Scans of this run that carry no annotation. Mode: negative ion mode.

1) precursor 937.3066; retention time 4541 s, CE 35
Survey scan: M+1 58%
<pre>
- 341.1788 (86)
- 367.2051 (95)
- 462.2289 (94)
- 625.2666 (411)
- 626.2637 (893)
- 627.3013 (321)
- 636.2337 (127)
- 679.3381 (169)
- 680.2281 (368)
- 681.3120 (189)
- 773.4138 (211)
- 774.3369 (568)
- 775.3676 (343)
- 800.2458 (262)
- 801.3137 (113)
- 817.3953 (214)
- 818.2761 (999)
- 819.3301 (504)
</pre>

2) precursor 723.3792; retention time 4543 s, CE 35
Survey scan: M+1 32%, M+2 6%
<pre>
- 397.2657 (38)
- 647.6865 (13)
- 677.2454 (999)
- 678.3951 (188)
- 680.0236 (14)
</pre>

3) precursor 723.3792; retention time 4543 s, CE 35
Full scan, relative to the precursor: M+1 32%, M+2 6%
<pre>
- 297.3365 (42)
- 398.4400 (38)
- 399.4052 (38)
- 475.3576 (37)
- 491.3399 (30)
- 503.1843 (42)
- 533.2065 (30)
- 564.3915 (77)
- 572.8367 (32)
- 677.1777 (68)
- 678.4368 (410)
- 679.2579 (999)
- 680.7591 (109)
- 681.7102 (34)
- 694.4600 (33)
- 697.2900 (416)
- 705.6285 (42)
- 706.9045 (30)
</pre>

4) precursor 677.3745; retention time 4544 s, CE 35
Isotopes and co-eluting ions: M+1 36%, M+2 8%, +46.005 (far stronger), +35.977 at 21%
<pre>
- 235.1854 (57)
- 253.0769 (17)
- 279.2958 (45)
- 287.1858 (26)
- 305.2604 (51)
- 397.2131 (999)
- 415.2881 (322)
</pre>

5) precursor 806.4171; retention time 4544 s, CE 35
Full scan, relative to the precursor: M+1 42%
<pre>
- 343.0396 (20)
- 371.1981 (19)
- 397.1528 (349)
- 415.3535 (97)
- 474.7889 (77)
- 504.0745 (18)
- 540.2340 (13)
- 549.6936 (55)
- 615.6288 (44)
- 639.2209 (65)
- 658.6231 (51)
- 677.3211 (999)
- 686.6909 (69)
- 735.8170 (46)
- 759.5370 (259)
- 760.5020 (94)
- 769.8764 (31)
- 777.6282 (22)
</pre>

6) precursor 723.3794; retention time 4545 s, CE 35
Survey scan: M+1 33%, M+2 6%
<pre>
- 297.1911 (68)
- 313.2300 (138)
- 325.3722 (99)
- 327.2938 (55)
- 353.0318 (40)
- 371.1704 (65)
- 385.1768 (57)
- 397.2308 (92)
- 399.2977 (80)
- 527.5894 (39)
- 529.3326 (54)
- 667.4191 (95)
- 669.2784 (133)
- 678.2983 (579)
- 679.2964 (999)
- 697.2413 (256)
- 706.9315 (67)
- 707.7678 (62)
</pre>

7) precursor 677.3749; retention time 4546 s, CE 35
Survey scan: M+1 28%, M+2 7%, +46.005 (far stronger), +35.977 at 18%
<pre>
- 235.1476 (64)
- 253.2258 (15)
- 279.2092 (54)
- 287.2209 (39)
- 305.1836 (52)
- 323.1669 (10)
- 397.1772 (999)
- 415.2469 (417)
</pre>

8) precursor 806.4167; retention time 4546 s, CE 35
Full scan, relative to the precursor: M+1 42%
<pre>
- 302.1585 (42)
- 375.9742 (33)
- 397.1720 (628)
- 415.2369 (472)
- 493.5045 (50)
- 561.7082 (33)
- 607.3372 (41)
- 612.1917 (76)
- 676.9099 (541)
- 677.5206 (999)
- 719.4535 (58)
- 730.2315 (64)
- 743.6677 (100)
- 744.4639 (167)
- 754.9033 (48)
- 759.5690 (164)
- 762.3525 (55)
- 788.1614 (76)
</pre>

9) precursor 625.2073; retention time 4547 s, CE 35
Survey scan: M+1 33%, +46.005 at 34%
<pre>
- 306.1193 (10)
- 341.0918 (16)
- 461.2119 (14)
- 487.2932 (999)
- 504.4667 (11)
- 505.2249 (24)
- 606.5361 (17)
- 607.3911 (14)
</pre>

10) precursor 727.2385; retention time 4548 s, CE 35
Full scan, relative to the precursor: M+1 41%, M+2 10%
<pre>
- 341.2377 (72)
- 353.1807 (156)
- 371.1695 (86)
- 395.1578 (168)
- 409.1776 (77)
- 457.2911 (79)
- 489.2603 (97)
- 501.3102 (986)
- 503.2791 (61)
- 515.2369 (113)
- 519.2632 (259)
- 533.3177 (119)
- 537.3088 (116)
- 551.3412 (999)
- 679.6213 (157)
- 680.3110 (760)
- 683.4155 (111)
- 709.5014 (78)
</pre>

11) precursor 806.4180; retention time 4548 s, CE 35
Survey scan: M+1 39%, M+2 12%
<pre>
- 304.9591 (59)
- 397.2850 (773)
- 415.2918 (140)
- 448.3256 (33)
- 587.9451 (64)
- 615.3666 (31)
- 626.8741 (33)
- 677.2746 (999)
- 689.5294 (36)
- 699.6269 (56)
- 730.6125 (44)
- 759.2808 (119)
- 760.3284 (72)
- 768.4097 (28)
- 770.4006 (59)
- 777.0303 (66)
- 787.7278 (61)
- 788.5604 (56)
</pre>

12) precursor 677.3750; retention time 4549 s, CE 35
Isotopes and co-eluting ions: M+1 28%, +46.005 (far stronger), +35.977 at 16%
<pre>
- 234.9883 (73)
- 236.0984 (51)
- 253.1524 (29)
- 279.3452 (68)
- 280.3162 (34)
- 287.1771 (115)
- 305.0435 (50)
- 306.2233 (28)
- 366.0712 (27)
- 397.1974 (999)
- 398.2348 (802)
- 415.3051 (420)
- 416.2767 (310)
- 515.2228 (48)
- 612.3666 (12)
- 632.1362 (11)
- 660.3581 (18)
- 664.3723 (31)
</pre>

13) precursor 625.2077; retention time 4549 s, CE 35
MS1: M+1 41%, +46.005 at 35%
<pre>
- 461.3136 (30)
- 487.3174 (999)
- 602.7643 (18)
</pre>

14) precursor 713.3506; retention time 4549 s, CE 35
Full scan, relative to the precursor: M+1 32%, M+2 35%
<pre>
- 235.1167 (57)
- 287.1263 (45)
- 297.3008 (14)
- 305.1559 (49)
- 306.8910 (23)
- 323.1602 (11)
- 397.2245 (999)
- 415.2795 (389)
- 451.6636 (21)
- 523.7197 (13)
- 537.5981 (15)
- 542.5608 (12)
- 634.6461 (16)
- 654.5153 (10)
- 669.3849 (21)
- 677.1984 (399)
- 696.3953 (18)
- 698.4524 (11)
</pre>

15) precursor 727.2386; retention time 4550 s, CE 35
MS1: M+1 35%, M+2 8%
<pre>
- 341.1137 (62)
- 351.3706 (65)
- 353.1587 (138)
- 371.2764 (66)
- 395.2874 (217)
- 457.2117 (79)
- 489.3263 (108)
- 501.2852 (898)
- 503.1663 (59)
- 515.3287 (97)
- 519.3763 (283)
- 533.1934 (194)
- 537.3234 (108)
- 551.3068 (999)
- 679.7578 (361)
- 680.4404 (637)
- 683.3496 (127)
- 709.2990 (97)
</pre>

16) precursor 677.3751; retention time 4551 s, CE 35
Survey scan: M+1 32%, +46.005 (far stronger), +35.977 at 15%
<pre>
- 235.1355 (75)
- 236.2472 (34)
- 279.3032 (25)
- 287.1810 (77)
- 305.1205 (105)
- 324.3302 (13)
- 397.1924 (999)
- 398.2549 (833)
- 415.2585 (279)
- 416.1597 (190)
- 427.9874 (10)
- 450.3486 (14)
- 515.2308 (37)
- 560.1001 (27)
- 610.4461 (13)
- 660.2543 (11)
- 661.1953 (19)
</pre>

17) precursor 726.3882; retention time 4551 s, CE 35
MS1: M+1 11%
<pre>
- 313.2478 (47)
- 325.1502 (32)
- 341.0656 (47)
- 371.1599 (37)
- 385.2603 (33)
- 446.0903 (60)
- 464.1639 (67)
- 503.4131 (31)
- 603.2490 (36)
- 654.2889 (36)
- 677.3093 (65)
- 678.6936 (214)
- 679.3613 (999)
- 680.3242 (519)
- 682.1081 (31)
- 697.0982 (41)
- 698.2984 (106)
- 707.2842 (33)
</pre>

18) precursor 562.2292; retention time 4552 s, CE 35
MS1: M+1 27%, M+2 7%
<pre>
- 174.9987 (999)
- 269.1467 (331)
- 289.2970 (101)
- 304.0382 (37)
- 353.1198 (45)
- 354.2161 (114)
- 355.7249 (27)
- 373.2063 (130)
- 385.1164 (45)
- 431.3257 (90)
- 433.1124 (199)
- 443.2040 (39)
- 510.1324 (87)
- 516.0625 (66)
- 518.0908 (28)
- 524.1356 (58)
- 526.3959 (39)
- 543.4836 (38)
</pre>

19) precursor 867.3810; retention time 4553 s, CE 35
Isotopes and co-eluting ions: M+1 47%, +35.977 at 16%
<pre>
- 379.2792 (266)
- 551.2272 (297)
- 597.4057 (343)
- 599.0261 (536)
- 609.0585 (248)
- 678.3315 (457)
- 704.5627 (231)
- 706.5299 (281)
- 709.9080 (477)
- 759.3268 (613)
- 778.6306 (372)
- 787.6120 (542)
- 799.2702 (679)
- 802.7182 (253)
- 806.4467 (718)
- 807.1196 (515)
- 823.2064 (818)
- 848.6203 (999)
</pre>

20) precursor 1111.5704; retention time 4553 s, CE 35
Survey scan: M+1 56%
<pre>
- 406.8469 (282)
- 533.2192 (178)
- 780.7526 (96)
- 797.3361 (316)
- 848.4319 (464)
- 961.2329 (92)
- 979.4841 (999)
- 981.8848 (615)
- 1034.9506 (262)
- 1059.6235 (300)
- 1065.1497 (488)
- 1082.3967 (166)
</pre>

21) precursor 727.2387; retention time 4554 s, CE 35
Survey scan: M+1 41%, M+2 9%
<pre>
- 341.3701 (49)
- 353.1718 (68)
- 357.3054 (58)
- 371.3063 (51)
- 395.2860 (102)
- 457.3134 (59)
- 501.2511 (721)
- 503.2771 (106)
- 519.0939 (181)
- 533.2928 (48)
- 537.3942 (112)
- 551.2507 (615)
- 678.5032 (78)
- 679.6567 (90)
- 680.3870 (999)
- 683.3979 (56)
- 698.4121 (63)
- 709.1809 (138)
</pre>

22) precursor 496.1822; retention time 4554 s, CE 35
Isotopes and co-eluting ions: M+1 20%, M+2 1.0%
<pre>
- 174.9527 (999)
- 175.8956 (113)
- 235.0136 (41)
- 264.7979 (18)
- 278.7661 (19)
- 282.2672 (28)
- 289.2839 (36)
- 305.2479 (26)
- 317.1750 (17)
- 319.3982 (17)
- 329.3002 (34)
- 334.4106 (31)
- 345.4275 (31)
- 373.2636 (35)
- 388.6529 (22)
- 433.0958 (59)
- 453.3138 (29)
- 458.4472 (19)
</pre>

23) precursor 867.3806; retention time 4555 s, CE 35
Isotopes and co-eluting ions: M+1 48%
<pre>
- 327.2834 (646)
- 338.0229 (745)
- 343.2689 (343)
- 347.3881 (466)
- 391.2855 (402)
- 429.2744 (351)
- 432.9625 (813)
- 471.3408 (403)
- 475.9937 (417)
- 506.5597 (311)
- 535.0377 (381)
- 557.0266 (514)
- 575.4799 (351)
- 608.8924 (443)
- 653.4337 (334)
- 664.8287 (455)
- 669.3135 (472)
- 849.4041 (999)
</pre>

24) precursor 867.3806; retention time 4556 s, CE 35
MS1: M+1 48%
<pre>
- 394.2724 (358)
- 433.0574 (329)
- 478.7856 (729)
- 559.3022 (934)
- 562.2455 (433)
- 576.2476 (305)
- 600.3726 (415)
- 610.5399 (330)
- 702.1099 (620)
- 730.2458 (439)
- 805.3376 (345)
- 823.7725 (781)
- 832.4457 (673)
- 834.5493 (312)
- 835.7529 (309)
- 849.0720 (563)
- 849.6916 (828)
- 850.6212 (999)
</pre>

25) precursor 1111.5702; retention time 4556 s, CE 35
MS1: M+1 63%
<pre>
- 677.0841 (303)
- 804.3719 (999)
- 821.2601 (677)
- 922.8459 (354)
- 967.6354 (180)
- 1034.9052 (874)
- 1049.5886 (936)
- 1067.5642 (318)
</pre>

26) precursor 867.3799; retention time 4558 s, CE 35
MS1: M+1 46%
<pre>
- 301.1909 (430)
- 381.3317 (266)
- 433.2078 (999)
- 469.2703 (362)
- 513.3727 (287)
- 559.5007 (598)
- 617.1464 (338)
- 637.4628 (275)
- 661.4911 (339)
- 675.4504 (327)
- 677.6686 (279)
- 689.5381 (353)
- 691.5763 (372)
- 712.6879 (407)
- 729.5222 (299)
- 745.3136 (356)
- 789.5651 (552)
- 849.6577 (544)
</pre>

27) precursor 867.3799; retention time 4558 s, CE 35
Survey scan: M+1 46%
<pre>
- 288.2420 (234)
- 348.1369 (162)
- 561.8685 (357)
- 577.0458 (190)
- 586.3087 (226)
- 608.7748 (257)
- 671.3599 (264)
- 681.3498 (243)
- 690.1603 (330)
- 698.6030 (377)
- 713.4504 (257)
- 778.2607 (296)
- 779.5204 (230)
- 789.3375 (999)
- 805.5939 (246)
- 813.3457 (275)
- 836.4622 (343)
- 849.2372 (424)
</pre>

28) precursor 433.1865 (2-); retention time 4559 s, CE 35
<pre>
- 158.9469 (758)
- 175.0404 (269)
- 185.0697 (663)
- 218.8639 (328)
- 289.2381 (652)
- 299.2032 (263)
- 309.2820 (452)
- 315.3235 (472)
- 317.1845 (900)
- 329.2218 (905)
- 333.2368 (458)
- 341.2513 (485)
- 361.2205 (385)
- 371.2283 (861)
- 373.1742 (687)
- 389.4163 (999)
- 405.3876 (276)
- 415.2412 (958)
</pre>

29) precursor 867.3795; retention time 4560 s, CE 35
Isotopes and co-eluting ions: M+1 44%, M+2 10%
<pre>
- 259.2955 (154)
- 345.0485 (252)
- 405.2659 (291)
- 432.9977 (999)
- 504.8038 (257)
- 609.0544 (265)
- 614.4844 (169)
- 636.8450 (166)
- 653.3588 (209)
- 690.2953 (199)
- 739.2593 (197)
- 750.3031 (179)
- 771.3799 (196)
- 786.2671 (315)
- 824.6717 (376)
- 840.1015 (219)
- 849.3457 (358)
- 850.1966 (663)
</pre>

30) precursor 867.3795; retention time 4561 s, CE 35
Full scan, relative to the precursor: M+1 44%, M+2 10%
<pre>
- 452.8995 (367)
- 519.4216 (140)
- 727.1493 (167)
- 749.3062 (999)
- 789.4520 (332)
- 805.4757 (407)
- 823.2141 (164)
- 833.4539 (457)
- 847.3874 (542)
- 850.9400 (708)
</pre>

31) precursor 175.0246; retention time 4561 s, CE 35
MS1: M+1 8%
<pre>
- 58.9324 (21)
- 70.9939 (79)
- 72.9359 (14)
- 84.9521 (34)
- 86.9390 (15)
- 101.0296 (28)
- 112.9186 (78)
- 114.9333 (999)
- 126.9032 (25)
- 130.8967 (33)
</pre>

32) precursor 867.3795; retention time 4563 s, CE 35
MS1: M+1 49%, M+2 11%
<pre>
- 357.1905 (701)
- 433.2719 (171)
- 435.6634 (301)
- 488.6670 (238)
- 517.4383 (119)
- 533.1741 (102)
- 577.9016 (237)
- 747.6993 (471)
- 749.3652 (72)
- 781.2516 (91)
- 784.2962 (169)
- 833.3644 (175)
- 851.5685 (999)
</pre>

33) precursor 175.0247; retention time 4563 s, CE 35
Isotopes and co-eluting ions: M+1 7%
<pre>
- 59.0314 (16)
- 72.9343 (21)
- 84.9118 (33)
- 86.9418 (22)
- 100.9065 (25)
- 112.9018 (55)
- 114.8954 (999)
- 126.9448 (26)
- 130.9835 (36)
</pre>

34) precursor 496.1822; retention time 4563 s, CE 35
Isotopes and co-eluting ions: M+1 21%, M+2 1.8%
<pre>
- 175.0421 (999)
- 176.0419 (129)
- 181.1804 (13)
- 191.1029 (15)
- 237.9952 (22)
- 285.3510 (22)
- 329.2826 (29)
- 330.2297 (29)
- 352.8728 (13)
- 370.7735 (12)
- 371.4098 (13)
- 372.9631 (35)
- 433.1635 (29)
- 437.2591 (27)
- 453.7079 (13)
- 459.2592 (15)
- 477.3338 (12)
- 478.5727 (23)
</pre>

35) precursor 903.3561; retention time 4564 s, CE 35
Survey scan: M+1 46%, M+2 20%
<pre>
- 364.6767 (306)
- 409.0738 (288)
- 503.4938 (174)
- 504.3758 (249)
- 511.5681 (844)
- 535.1869 (302)
- 661.0943 (149)
- 677.1710 (579)
- 710.3578 (351)
- 749.3350 (999)
- 783.4236 (763)
- 807.4690 (313)
- 813.0275 (187)
- 859.2205 (306)
</pre>

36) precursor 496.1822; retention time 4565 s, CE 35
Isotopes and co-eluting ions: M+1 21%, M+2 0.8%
<pre>
- 172.9418 (11)
- 175.0077 (999)
- 201.2307 (11)
- 235.0221 (34)
- 265.9756 (11)
- 271.0057 (14)
- 289.1473 (48)
- 311.3263 (13)
- 329.0636 (40)
- 341.1484 (11)
- 373.0821 (52)
- 415.0150 (11)
- 417.4340 (15)
- 433.1467 (31)
- 436.3066 (13)
- 477.8364 (10)
</pre>

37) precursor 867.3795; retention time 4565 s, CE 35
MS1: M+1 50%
<pre>
- 333.8931 (320)
- 341.3849 (999)
- 419.0866 (568)
- 421.4677 (205)
- 461.2740 (384)
- 569.4887 (598)
- 696.0051 (362)
- 705.4669 (181)
- 730.3459 (342)
- 754.5464 (292)
</pre>

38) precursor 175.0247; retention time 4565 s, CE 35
<pre>
- 58.9593 (15)
- 70.9697 (76)
- 72.9506 (23)
- 84.9324 (33)
- 86.9295 (18)
- 100.9573 (31)
- 112.9756 (64)
- 114.8988 (999)
- 126.9069 (19)
- 128.9807 (11)
- 130.9610 (36)
</pre>

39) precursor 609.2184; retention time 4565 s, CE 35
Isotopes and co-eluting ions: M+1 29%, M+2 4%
<pre>
- 173.0887 (21)
- 175.0243 (120)
- 229.1409 (30)
- 251.2087 (34)
- 312.1301 (97)
- 341.1356 (66)
- 367.0732 (999)
- 427.3019 (47)
- 445.0327 (109)
- 474.9891 (21)
- 490.9946 (35)
- 498.3769 (50)
- 499.6009 (99)
- 511.2064 (31)
- 538.9241 (183)
- 541.3281 (48)
- 565.3532 (459)
- 566.4371 (63)
</pre>

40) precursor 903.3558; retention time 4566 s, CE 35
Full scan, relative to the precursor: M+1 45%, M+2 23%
<pre>
- 553.4552 (568)
- 757.7224 (999)
- 773.5861 (328)
- 797.2792 (298)
- 839.4096 (798)
- 842.0007 (327)
- 842.9039 (191)
- 858.6818 (872)
- 885.5509 (745)
</pre>

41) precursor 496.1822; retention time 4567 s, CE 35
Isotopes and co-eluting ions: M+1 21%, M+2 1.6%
<pre>
- 174.9198 (999)
- 189.0333 (11)
- 235.1380 (32)
- 270.9708 (11)
- 279.0735 (13)
- 283.1882 (12)
- 289.2758 (61)
- 301.3017 (33)
- 329.2485 (41)
- 333.3128 (16)
- 345.4092 (13)
- 347.4205 (17)
- 372.9412 (40)
- 415.2267 (16)
- 433.1976 (48)
</pre>

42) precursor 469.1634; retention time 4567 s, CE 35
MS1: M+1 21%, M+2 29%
<pre>
- 174.9544 (999)
- 271.2072 (10)
- 289.2634 (22)
- 315.1452 (11)
- 329.2614 (42)
- 373.0107 (33)
</pre>

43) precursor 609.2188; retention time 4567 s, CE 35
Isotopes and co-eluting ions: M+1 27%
<pre>
- 174.9990 (105)
- 229.0016 (56)
- 237.1994 (41)
- 259.1442 (48)
- 287.1385 (48)
- 289.9652 (62)
- 367.2559 (999)
- 392.1053 (68)
- 397.4648 (45)
- 413.1431 (54)
- 415.3173 (65)
- 441.2770 (47)
- 450.3524 (42)
- 473.3497 (74)
- 489.2044 (166)
- 533.4002 (41)
- 541.2899 (67)
- 591.3062 (60)
</pre>

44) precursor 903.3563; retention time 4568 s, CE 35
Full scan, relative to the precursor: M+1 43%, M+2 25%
<pre>
- 337.2720 (283)
- 339.4089 (275)
- 459.2957 (159)
- 469.4141 (84)
- 485.2621 (497)
- 524.1444 (266)
- 679.0192 (807)
- 684.3835 (861)
- 709.0170 (692)
- 727.5861 (999)
- 766.3173 (470)
- 807.8345 (306)
- 841.3661 (113)
- 853.3565 (112)
- 866.9493 (312)
- 873.5475 (178)
- 885.3460 (248)
</pre>

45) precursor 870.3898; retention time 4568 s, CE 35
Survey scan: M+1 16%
<pre>
- 308.0994 (999)
- 323.3399 (434)
- 419.3914 (280)
- 441.3599 (367)
- 451.7224 (350)
- 491.5082 (376)
- 537.4832 (411)
- 596.9936 (387)
- 652.6149 (303)
- 701.1823 (288)
- 702.4241 (340)
- 706.8112 (305)
- 719.4390 (515)
- 735.4174 (580)
- 738.5001 (625)
- 779.8409 (314)
- 808.4042 (310)
- 856.1822 (646)
</pre>

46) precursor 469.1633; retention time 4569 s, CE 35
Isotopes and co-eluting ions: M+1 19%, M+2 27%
<pre>
- 175.0289 (999)
- 235.0321 (11)
- 289.2935 (33)
- 329.2444 (45)
- 341.1119 (11)
- 373.1631 (27)
- 432.9565 (14)
</pre>

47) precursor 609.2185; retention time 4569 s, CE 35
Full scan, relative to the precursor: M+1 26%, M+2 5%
<pre>
- 228.7555 (32)
- 241.0494 (31)
- 330.1307 (26)
- 350.3337 (18)
- 352.0942 (31)
- 353.2228 (57)
- 367.2905 (999)
- 397.2875 (63)
- 409.6765 (19)
- 437.4456 (26)
- 441.2087 (18)
- 445.4610 (59)
- 461.4132 (29)
- 489.3230 (77)
- 499.3909 (18)
- 523.7032 (21)
- 565.2983 (24)
- 594.2380 (36)
</pre>

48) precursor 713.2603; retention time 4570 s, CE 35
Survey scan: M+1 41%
<pre>
- 207.1032 (16)
- 296.3022 (22)
- 297.2540 (16)
- 311.1745 (51)
- 343.2863 (27)
- 367.3057 (18)
- 368.6742 (14)
- 369.3498 (137)
- 383.1802 (40)
- 490.1968 (18)
- 505.3723 (848)
- 506.3672 (16)
- 519.3558 (264)
- 523.4072 (93)
- 537.3422 (999)
- 538.3126 (23)
- 551.2562 (32)
- 698.3071 (79)
</pre>

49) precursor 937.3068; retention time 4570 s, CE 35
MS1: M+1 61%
<pre>
- 445.2120 (14)
- 460.7243 (12)
- 461.3260 (118)
- 581.3206 (37)
- 609.3143 (35)
- 611.3493 (61)
- 623.3275 (53)
- 625.3578 (999)
- 639.2516 (63)
- 653.1777 (84)
- 679.3580 (139)
- 681.2195 (15)
- 697.3519 (15)
- 745.3681 (151)
- 772.5583 (26)
- 773.2617 (295)
- 799.2756 (42)
- 817.1844 (446)
</pre>

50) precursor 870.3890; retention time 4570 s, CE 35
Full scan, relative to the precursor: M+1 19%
<pre>
- 301.0246 (564)
- 326.2997 (288)
- 418.3348 (317)
- 436.1204 (337)
- 573.9213 (276)
- 596.3481 (445)
- 602.3156 (224)
- 667.5328 (393)
- 672.4868 (224)
- 732.0369 (264)
- 742.2739 (379)
- 748.4398 (999)
- 749.4012 (192)
- 795.6036 (403)
- 810.2827 (378)
- 851.4058 (968)
- 852.5213 (370)
- 856.4153 (361)
</pre>

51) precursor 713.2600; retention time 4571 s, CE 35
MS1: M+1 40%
<pre>
- 207.0657 (31)
- 296.1869 (18)
- 297.2255 (25)
- 311.2906 (44)
- 343.2394 (17)
- 353.1423 (13)
- 367.2819 (21)
- 369.2110 (201)
- 383.3061 (53)
- 505.2770 (858)
- 506.3271 (21)
- 519.3083 (217)
- 523.2587 (101)
- 537.3093 (999)
- 538.3646 (42)
- 551.4284 (21)
- 697.6561 (21)
- 698.4350 (81)
</pre>

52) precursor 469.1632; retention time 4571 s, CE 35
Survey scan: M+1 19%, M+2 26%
<pre>
- 174.9521 (999)
- 289.2861 (29)
- 301.2354 (13)
- 329.1630 (40)
- 372.9843 (26)
</pre>

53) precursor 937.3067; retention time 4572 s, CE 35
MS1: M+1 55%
<pre>
- 461.2402 (144)
- 475.3033 (20)
- 505.1727 (23)
- 581.2878 (45)
- 609.3026 (47)
- 611.4115 (68)
- 623.3516 (84)
- 625.2667 (999)
- 639.2546 (56)
- 653.1133 (79)
- 679.4097 (139)
- 681.3401 (18)
- 697.2248 (17)
- 745.3829 (178)
- 773.3081 (331)
- 798.5479 (15)
- 799.4478 (33)
- 817.2387 (517)
</pre>

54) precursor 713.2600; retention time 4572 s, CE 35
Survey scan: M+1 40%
<pre>
- 297.2119 (50)
- 311.2402 (62)
- 343.3206 (30)
- 369.2925 (197)
- 370.2609 (38)
- 383.1721 (54)
- 490.1892 (39)
- 505.2857 (903)
- 506.2836 (234)
- 519.3071 (270)
- 520.3556 (71)
- 523.2780 (106)
- 524.3322 (23)
- 537.2994 (999)
- 538.3814 (392)
- 551.2963 (51)
- 698.3019 (100)
- 699.2571 (38)
</pre>

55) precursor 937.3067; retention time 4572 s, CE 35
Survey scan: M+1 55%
<pre>
- 461.2457 (127)
- 581.3126 (44)
- 609.3742 (45)
- 611.3289 (55)
- 623.3455 (73)
- 625.2769 (999)
- 626.2982 (339)
- 639.3234 (67)
- 653.1589 (75)
- 679.2951 (161)
- 680.3115 (48)
- 745.2858 (166)
- 746.2822 (62)
- 773.2855 (276)
- 774.3849 (122)
- 799.2133 (33)
- 817.1929 (498)
- 818.2081 (220)
</pre>

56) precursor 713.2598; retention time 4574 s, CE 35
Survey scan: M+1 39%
<pre>
- 207.0479 (20)
- 297.2402 (32)
- 311.2070 (59)
- 343.2183 (19)
- 367.2078 (16)
- 369.3652 (201)
- 370.4319 (10)
- 383.3217 (68)
- 504.7050 (133)
- 505.3155 (745)
- 506.4094 (34)
- 519.2487 (302)
- 520.3032 (18)
- 523.3738 (59)
- 537.3353 (999)
- 538.3074 (43)
- 551.3255 (32)
- 698.4159 (89)
</pre>

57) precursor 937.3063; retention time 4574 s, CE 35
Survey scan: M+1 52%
<pre>
- 461.2033 (153)
- 475.2892 (13)
- 505.1813 (20)
- 581.2514 (46)
- 609.3430 (47)
- 611.3010 (55)
- 623.3458 (64)
- 625.2223 (999)
- 639.2561 (58)
- 653.1626 (66)
- 679.2487 (138)
- 681.1086 (14)
- 697.2098 (19)
- 745.2875 (165)
- 773.2848 (348)
- 799.3127 (36)
- 817.1620 (490)
- 893.3249 (11)
</pre>

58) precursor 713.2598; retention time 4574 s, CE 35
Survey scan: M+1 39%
<pre>
- 207.1297 (27)
- 297.2540 (32)
- 311.1655 (34)
- 329.3186 (33)
- 343.1010 (39)
- 369.1727 (176)
- 370.2455 (51)
- 505.2785 (987)
- 506.3797 (336)
- 519.2596 (214)
- 520.3868 (143)
- 523.2914 (82)
- 524.4125 (31)
- 537.3640 (999)
- 538.3199 (549)
- 551.4533 (28)
- 698.4020 (68)
- 699.3639 (72)
</pre>

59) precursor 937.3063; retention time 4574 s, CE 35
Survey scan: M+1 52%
<pre>
- 461.2026 (138)
- 581.2844 (39)
- 609.2756 (37)
- 611.2698 (56)
- 623.3292 (87)
- 625.2525 (999)
- 626.2632 (356)
- 639.2692 (63)
- 653.1257 (76)
- 679.2582 (138)
- 680.2585 (44)
- 745.2944 (136)
- 746.3444 (71)
- 773.2950 (310)
- 774.2737 (148)
- 799.2479 (38)
- 817.1928 (550)
- 818.2568 (201)
</pre>

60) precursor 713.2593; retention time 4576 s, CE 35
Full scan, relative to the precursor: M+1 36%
<pre>
- 207.1614 (20)
- 297.1722 (33)
- 311.2216 (45)
- 369.1948 (173)
- 370.4092 (53)
- 383.3122 (50)
- 505.2733 (845)
- 506.2604 (281)
- 519.2946 (271)
- 520.3452 (102)
- 522.2765 (27)
- 523.3459 (87)
- 524.2526 (36)
- 537.3099 (999)
- 538.3369 (339)
- 551.3168 (37)
- 698.4000 (113)
- 699.3529 (71)
</pre>

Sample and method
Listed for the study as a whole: Petroselinum crispum, blank sample
MS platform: LTQ-FT (Thermo Fisher Scientific)
Run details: cultivar: Paramount; treatment: cultivation shelf grown; tissue: root
Study: LC-MS analysis of parsley
